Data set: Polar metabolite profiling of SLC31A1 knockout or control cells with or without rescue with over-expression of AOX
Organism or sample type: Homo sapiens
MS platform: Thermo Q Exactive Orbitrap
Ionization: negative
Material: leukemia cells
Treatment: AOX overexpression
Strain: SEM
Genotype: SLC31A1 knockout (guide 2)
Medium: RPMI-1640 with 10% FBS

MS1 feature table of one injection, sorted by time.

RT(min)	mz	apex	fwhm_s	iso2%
8.08	86.001	2.5e5	6	-
8.08	407.063	1.8e5	4	-
8.08	381.081	1.8e5	4	-
8.08	339.046	1.7e5	6	-
8.08	304.068	1.6e5	4	-
8.08	299.022	1.5e5	12	-
8.08	262.057	1.5e5	5	-
8.08	497.024	1.3e5	4	-
8.08	437.105	1.3e5	6	-
8.08	283.068	1.1e5	4	-
8.10	379.070	2.2e5	13	-
8.10	323.080	2.1e5	13	-
8.11	336.058	1.3e6	13	-
8.11	116.007	9.2e5	12	-
8.11	140.983	7.1e5	12	-
8.11	139.023	4.0e5	42	-
8.11	175.044	3.9e5	22	-
8.11	172.025	3.4e5	40	-
8.11	358.040	2.8e5	15	-
8.11	403.061	2.6e5	13	-
8.11	365.073	2.2e5	6	-
8.11	326.073	1.8e5	6	-
8.11	228.000	1.7e5	4	-
8.11	256.237	1.6e5	4	-
8.11	236.050	1.3e5	3	-
8.11	346.031	1.2e5	4	-
8.11	374.014	1.1e5	4	-
8.11	400.101	9.6e4	4	-
8.13	285.025	3.4e5	17	-
8.13	145.060	1.6e6	10	-
8.13	373.078	7.8e5	24	-
8.13	334.059	4.6e5	19	-
8.13	72.993	3.1e5	10	-
8.13	73.029	2.5e5	12	-
8.13	222.992	2.3e5	6	-
8.13	245.078	2.1e5	9	-
8.13	316.036	1.9e5	12	-
8.13	333.063	1.6e5	12	-
8.13	506.981	1.6e5	12	-
8.13	247.995	1.4e5	6	-
